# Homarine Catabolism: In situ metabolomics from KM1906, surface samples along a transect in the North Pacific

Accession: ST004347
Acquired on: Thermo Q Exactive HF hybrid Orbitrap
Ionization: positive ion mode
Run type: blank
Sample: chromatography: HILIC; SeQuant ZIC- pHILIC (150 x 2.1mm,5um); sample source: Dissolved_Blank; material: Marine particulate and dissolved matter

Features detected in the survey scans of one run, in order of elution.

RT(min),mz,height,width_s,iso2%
18.14,266.915,1.6e4,21,-
18.16,473.898,2.1e4,59,-
18.16,552.871,1.9e4,115,-
18.16,435.951,1.5e4,28,-
18.19,474.894,6.9e4,164,-
18.19,600.850,2.1e4,25,-
18.19,295.973,1.5e4,21,-
18.21,333.056,1.5e4,26,-
18.21,476.891,1.5e4,19,-
18.21,195.122,1.4e4,42,-
18.22,96.056,4.1e4,20,-
18.22,120.056,3.9e4,13,-
18.22,137.057,2.9e4,4,-
18.22,97.051,2.4e4,4,-
18.22,70.041,2.2e4,18,-
18.22,159.022,2.2e4,14,-
18.22,105.070,1.8e4,82,-
18.22,596.879,1.6e4,16,-
18.22,334.090,1.6e4,34,-
18.22,179.064,1.4e4,14,-
18.22,173.081,1.4e4,23,-
18.24,213.077,1.7e4,25,-
18.24,144.081,1.6e4,30,-
18.24,86.097,1.6e4,21,-
18.24,151.097,1.6e4,15,-
18.24,211.062,1.6e4,21,-
18.24,120.081,1.5e4,6,-
18.24,280.163,1.5e4,8,-
18.24,102.034,1.4e4,9,-
18.25,77.039,3.6e4,11,-
18.27,135.067,1.7e4,21,-
18.30,261.121,1.5e4,11,-
18.30,464.796,1.5e4,10,-
18.33,386.818,7.4e4,13,-
18.33,420.832,1.9e4,9,-
18.33,484.836,1.6e4,13,-
18.33,339.904,1.6e4,6,-
18.33,150.091,1.5e4,25,-
18.33,108.045,1.5e4,77,-
18.33,415.877,1.5e4,12,-
18.35,408.800,2.9e4,15,-
18.35,462.854,2.1e4,9,-
18.35,430.783,1.7e4,7,-
18.35,373.948,1.6e4,26,-
18.36,387.913,2.3e4,8,-
18.36,442.814,2.1e4,12,-
18.36,202.144,2.1e4,48,-
18.38,217.107,4.2e4,509,-
18.38,182.165,1.9e4,81,-
18.38,227.301,1.8e4,29,-
18.38,170.118,1.6e4,38,-
18.38,123.081,1.5e4,31,-
18.38,172.133,1.5e4,13,-
18.39,313.996,2.1e4,172,-
18.41,170.154,1.5e4,49,-
18.43,261.143,1.8e4,53,-
18.43,164.971,1.4e4,36,-
18.44,102.128,4.6e4,89,-
18.46,151.097,1.6e4,39,-
18.46,174.113,1.6e4,68,-
18.47,77.039,3.6e4,30,-
18.47,393.958,1.6e4,41,-
18.49,596.879,1.5e4,18,-
18.52,153.127,1.6e4,49,-
18.55,214.984,2.0e4,56,-
18.55,289.249,1.6e4,25,-
18.57,398.913,2.2e4,47,-
18.57,314.886,1.4e4,20,-
18.58,475.894,2.5e4,68,-
18.58,381.881,1.8e4,36,-
18.58,140.107,1.5e4,26,-
18.58,188.948,1.4e4,14,-
18.58,470.938,1.4e4,14,-
18.60,478.866,4.5e4,194,-
18.60,457.880,2.9e4,170,-
18.60,127.112,1.5e4,34,-
18.60,125.108,1.4e4,35,-
18.61,412.889,1.6e4,25,-
18.61,384.403,1.5e4,21,-
18.63,399.891,6.1e4,128,-
18.63,227.301,1.5e4,10,-
18.66,382.877,5.4e4,190,-
18.66,340.882,1.4e4,15,-
18.68,124.041,2.0e4,31,-
18.69,304.900,3.5e4,123,-
18.69,600.849,1.6e4,25,-
18.69,333.056,1.5e4,28,-
18.71,81.071,1.7e4,25,-
18.71,84.058,1.6e4,41,-
18.74,480.858,1.9e4,29,-
18.74,200.968,1.9e4,70,-
18.74,184.920,1.4e4,33,-
18.74,165.068,1.4e4,8,-
18.76,469.939,3.9e4,79,-
18.76,462.147,1.9e4,38,-
18.76,334.090,1.5e4,26,-
18.76,143.011,1.5e4,35,-
18.76,435.951,1.4e4,45,-
18.77,124.041,2.2e4,8,-
18.77,421.873,1.8e4,55,-
18.77,383.877,1.7e4,105,-
18.77,135.067,1.5e4,37,-
18.79,175.119,2.3e4,50,-
18.79,227.304,1.7e4,8,-
18.80,477.869,1.7e4,82,-
18.82,215.164,1.6e4,49,-
18.82,67.042,1.4e4,38,-
18.87,357.973,1.5e4,46,-
18.88,136.062,1.8e4,65,-
18.90,77.039,3.0e4,5,-
18.90,261.144,1.6e4,25,-
18.90,373.947,1.5e4,23,-
18.91,97.051,1.4e4,10,-
18.91,157.086,1.4e4,12,-
18.93,356.280,1.7e4,121,-
18.93,179.064,1.4e4,20,-
18.96,316.188,1.5e4,42,-
18.98,230.175,2.0e4,40,-
18.98,124.041,1.9e4,26,-
18.98,438.843,1.8e4,29,-
18.98,506.853,1.7e4,62,-
18.98,379.901,1.7e4,47,-
18.98,144.081,1.5e4,21,-
18.99,108.045,1.6e4,25,-
18.99,218.984,1.4e4,57,-
19.01,338.870,1.7e4,72,-
19.04,274.937,1.6e4,33,-
19.05,476.891,1.5e4,21,-
19.05,228.105,1.5e4,13,-
19.10,384.403,1.4e4,8,-
19.12,100.051,1.7e4,72,-
19.13,289.249,1.7e4,9,-
19.13,195.088,1.5e4,13,-
19.15,210.197,1.4e4,23,-
19.18,344.892,2.7e4,57,-
19.20,335.978,1.9e4,99,-
19.20,249.185,1.5e4,18,-
19.21,124.041,2.1e4,13,-
19.21,480.859,1.7e4,14,-
19.21,102.034,1.5e4,5,-
19.23,111.039,2.0e4,29,-
19.24,380.900,1.8e4,24,-
19.26,106.066,2.7e4,7,-
19.26,135.067,2.2e4,7,-
19.26,103.087,2.2e4,133,-
19.26,227.302,1.7e4,30,-
19.26,108.056,1.6e4,37,-
19.26,416.374,1.5e4,11,-
19.26,139.050,1.4e4,15,-
19.27,85.051,6.3e4,16,-
19.27,96.056,6.0e4,16,-
19.27,69.045,4.7e4,23,-
19.27,77.039,4.6e4,23,-
19.27,120.056,4.4e4,22,-
19.27,137.057,3.9e4,8,-
19.27,159.022,3.6e4,5,-
19.27,127.073,3.1e4,24,-
19.27,97.051,2.8e4,20,-
19.27,70.041,2.2e4,21,-
19.27,86.097,2.1e4,10,-
19.27,121.051,1.8e4,8,-
19.27,140.107,1.5e4,14,-
19.29,97.040,6.1e4,19,-
19.29,123.056,4.1e4,18,-
19.29,157.122,1.7e4,67,-
19.31,136.076,1.8e4,88,-
19.31,438.843,1.7e4,22,-
19.32,144.081,2.2e4,32,-
19.32,117.066,2.0e4,16,-
19.32,214.905,1.4e4,19,-
19.32,198.944,1.4e4,23,-
19.34,261.121,1.7e4,57,-
19.34,133.101,1.5e4,31,-
19.34,157.086,1.5e4,7,-
19.35,334.090,1.8e4,38,-
19.35,171.960,1.6e4,65,-
19.35,213.077,1.5e4,53,-
19.35,165.068,1.4e4,14,-
19.37,102.128,4.2e4,208,-
19.37,198.001,1.9e4,46,-
19.37,179.011,1.6e4,66,-
19.38,353.906,1.5e4,4,-
19.38,73.085,1.5e4,11,-
19.38,72.045,1.5e4,55,-
19.40,182.027,1.6e4,8,-
19.41,124.041,2.3e4,17,-
19.41,333.056,2.1e4,91,-
19.41,178.123,2.0e4,86,-
19.41,173.081,1.8e4,96,-
19.43,479.863,2.4e4,63,-
19.43,172.097,1.4e4,15,-
19.45,180.940,1.5e4,15,-
19.46,141.051,5.0e4,182,-
19.46,232.114,1.5e4,55,-
19.46,239.932,1.5e4,24,-
19.48,125.038,3.0e4,232,-
19.48,185.117,2.2e4,117,-
19.48,101.080,1.6e4,37,-
19.48,211.062,1.5e4,14,-
19.49,236.898,1.6e4,25,-
19.49,209.154,1.5e4,87,-
19.51,216.160,1.8e4,50,-
19.51,195.088,1.5e4,44,-
19.52,261.143,2.0e4,31,-
19.52,128.082,1.5e4,58,-
19.52,536.864,1.4e4,41,-
19.54,373.947,1.5e4,17,-
19.56,249.185,1.8e4,19,-
19.56,322.867,1.6e4,25,-
19.56,102.034,1.6e4,8,-
19.57,77.039,5.0e4,20,-
19.57,356.280,1.8e4,54,-
19.57,100.025,1.6e4,20,-
19.57,227.201,1.6e4,8,-
19.57,157.086,1.5e4,22,-
19.57,192.138,1.4e4,25,-
19.59,492.324,2.3e4,4,-
19.59,476.892,1.4e4,18,-
19.59,128.093,1.4e4,10,-
19.59,580.859,1.4e4,11,-
19.59,151.097,1.4e4,40,-
19.60,456.883,2.1e4,108,-
19.60,117.066,1.6e4,21,-
19.60,83.086,1.5e4,9,-
19.60,302.882,1.5e4,18,-
19.60,155.070,1.4e4,20,-
19.62,126.092,1.5e4,16,-
19.63,170.154,1.5e4,9,-
19.66,97.065,2.9e4,206,-
19.70,124.041,2.4e4,26,-
19.71,322.867,1.5e4,9,-
19.73,250.892,2.0e4,51,-
19.73,230.175,1.8e4,30,-
19.73,166.050,1.5e4,15,-
19.73,311.945,1.4e4,83,-
19.73,379.902,1.4e4,10,-
19.74,381.881,1.7e4,101,-
19.76,185.154,1.7e4,38,-
19.76,153.127,1.7e4,46,-
19.77,84.045,1.7e4,60,-
19.79,340.883,1.7e4,30,-
19.79,230.140,1.7e4,36,-
19.79,93.041,1.5e4,30,-
19.81,166.065,1.9e4,89,-
19.81,124.041,1.9e4,15,-
19.82,178.986,2.5e4,105,-
19.82,143.011,1.6e4,54,-
19.82,111.044,1.5e4,24,-
19.84,111.039,1.5e4,5,-
19.85,198.944,1.4e4,25,-
19.87,198.950,1.8e4,32,-
19.87,375.888,1.5e4,20,-
19.88,150.091,1.7e4,18,-
19.88,178.903,1.5e4,7,-
19.90,156.991,2.1e4,229,-
19.90,266.915,1.4e4,27,-
19.92,383.877,1.6e4,23,-
19.96,239.932,1.6e4,19,-
19.96,84.058,1.5e4,8,-
19.98,412.889,1.7e4,44,-
19.98,236.898,1.5e4,26,-
20.03,157.029,3.8e4,247,-
20.03,274.937,1.4e4,30,-
20.06,227.201,1.5e4,11,-
20.07,130.065,1.5e4,29,-
20.12,318.939,5.8e4,56,-
20.12,124.041,2.2e4,23,-
20.12,582.839,2.0e4,44,-
20.12,128.093,1.9e4,25,-
20.12,140.107,1.6e4,10,-
20.12,379.901,1.5e4,18,-
20.13,125.091,1.7e4,151,-
20.13,188.948,1.6e4,48,-
20.15,149.060,5.6e4,163,-
20.15,356.280,1.6e4,11,-
20.15,76.059,1.5e4,54,-
20.17,380.859,1.7e4,23,-
20.17,522.873,1.6e4,35,-
20.17,210.930,1.6e4,33,-
20.17,353.906,1.6e4,23,-
20.17,100.025,1.5e4,7,-
20.18,401.887,5.5e4,220,-
20.18,186.953,3.3e4,88,-
20.18,482.837,2.4e4,42,-
20.18,151.097,1.8e4,16,-
20.18,421.873,1.5e4,32,-
20.20,96.056,6.6e4,17,-
20.20,123.056,5.1e4,7,-
20.20,193.002,2.4e4,77,-
20.20,502.881,2.4e4,138,-
20.20,108.056,2.2e4,12,-
20.20,182.165,1.9e4,49,-
20.21,85.051,5.7e4,19,-
20.21,120.056,5.0e4,12,-
20.21,77.039,4.7e4,40,-
20.21,313.983,3.1e4,39,-
20.21,70.041,2.9e4,18,-
20.21,86.097,2.5e4,15,-
20.21,300.928,2.3e4,176,-
20.21,200.968,2.2e4,22,-
20.21,279.915,1.8e4,18,-
20.21,119.086,1.5e4,25,-
20.21,280.984,1.4e4,11,-
20.23,422.870,6.0e4,217,-
20.23,340.268,1.9e4,14,-
20.23,164.971,1.9e4,87,-
20.23,144.081,1.8e4,34,-
20.23,195.138,1.5e4,10,-
20.24,111.040,1.6e4,7,-
20.26,214.984,1.8e4,60,-
20.26,198.944,1.7e4,26,-
20.26,261.121,1.7e4,81,-
20.26,159.149,1.5e4,20,-
20.26,106.066,1.4e4,22,-
20.27,105.034,2.3e4,114,-
20.27,303.903,2.3e4,52,-
20.27,227.304,2.0e4,65,-
20.27,552.871,1.8e4,42,-
20.27,157.086,1.6e4,25,-
20.27,214.905,1.5e4,74,-
20.27,251.985,1.5e4,7,-
20.29,404.859,2.2e4,35,-
20.29,249.185,1.6e4,19,-
20.31,479.863,2.5e4,52,-
20.31,91.030,1.5e4,6,-
20.32,213.077,1.8e4,34,-
20.32,480.860,1.7e4,7,-
20.32,60.058,1.6e4,35,-
20.34,420.332,1.7e4,51,-
20.35,338.870,2.2e4,155,-
20.35,230.175,1.7e4,43,-
20.35,128.082,1.7e4,50,-
20.37,309.041,3.6e4,25,-
20.37,91.051,3.2e4,20,-
20.37,276.921,2.0e4,21,-
20.40,179.010,1.5e4,10,-
20.40,151.097,1.4e4,8,-
20.41,136.950,6.2e4,129,-
20.41,89.108,4.5e4,243,-
20.41,123.067,4.0e4,112,-
20.41,208.935,3.3e4,90,-
20.41,142.939,3.2e4,55,-
20.41,166.050,1.9e4,48,-
20.43,139.988,3.1e4,92,-
20.43,207.018,2.3e4,14,-
20.43,274.937,2.2e4,17,-
20.43,289.249,1.8e4,11,-
20.43,239.932,1.6e4,12,-
20.45,182.165,1.8e4,9,-
20.45,157.086,1.4e4,15,-
20.46,294.952,5.3e4,110,-
20.46,172.116,1.9e4,53,-
20.46,252.929,1.9e4,33,-
20.46,180.982,1.7e4,7,-
20.46,119.086,1.4e4,28,-
20.48,142.061,4.9e4,422,-
20.48,217.950,2.6e4,99,-
20.48,171.960,2.1e4,41,-
20.48,121.101,1.7e4,115,-
20.48,156.077,1.7e4,22,-
20.48,242.914,1.5e4,13,-
20.49,176.962,2.4e4,139,-
20.49,323.910,2.1e4,86,-
20.49,214.255,1.6e4,8,-
20.49,130.933,1.5e4,11,-
20.51,234.077,7.0e4,239,-
20.51,356.881,4.5e4,233,-
20.51,536.166,2.7e4,43,-
20.51,506.853,2.1e4,66,-
20.51,373.947,1.9e4,131,-
20.51,124.042,1.8e4,12,-
20.51,72.045,1.7e4,76,-
20.51,153.128,1.7e4,17,-
20.51,117.066,1.6e4,22,-
20.51,312.041,1.6e4,26,-
20.51,195.088,1.6e4,16,-
20.52,244.191,6.0e4,534,-
20.52,118.123,5.5e4,115,-
20.52,274.894,3.4e4,106,-
20.52,275.928,3.2e4,215,-
20.52,124.097,2.4e4,21,-
20.52,335.978,1.6e4,20,-
20.52,374.856,1.6e4,32,-
20.52,273.960,1.5e4,10,-
20.54,124.041,2.3e4,21,-
20.54,212.165,2.0e4,85,-
20.55,315.921,3.3e4,112,-
20.55,230.916,2.6e4,131,-
20.55,207.018,1.5e4,9,-
20.57,236.898,1.9e4,102,-
20.57,421.873,1.7e4,35,-
20.60,216.160,1.6e4,20,-
20.60,172.097,1.4e4,25,-
20.63,381.881,1.7e4,24,-
20.63,197.154,1.5e4,30,-
20.63,198.950,1.5e4,13,-
20.63,357.880,1.5e4,8,-
20.68,101.080,1.5e4,41,-
20.70,60.058,1.8e4,43,-
20.70,582.839,1.7e4,5,-
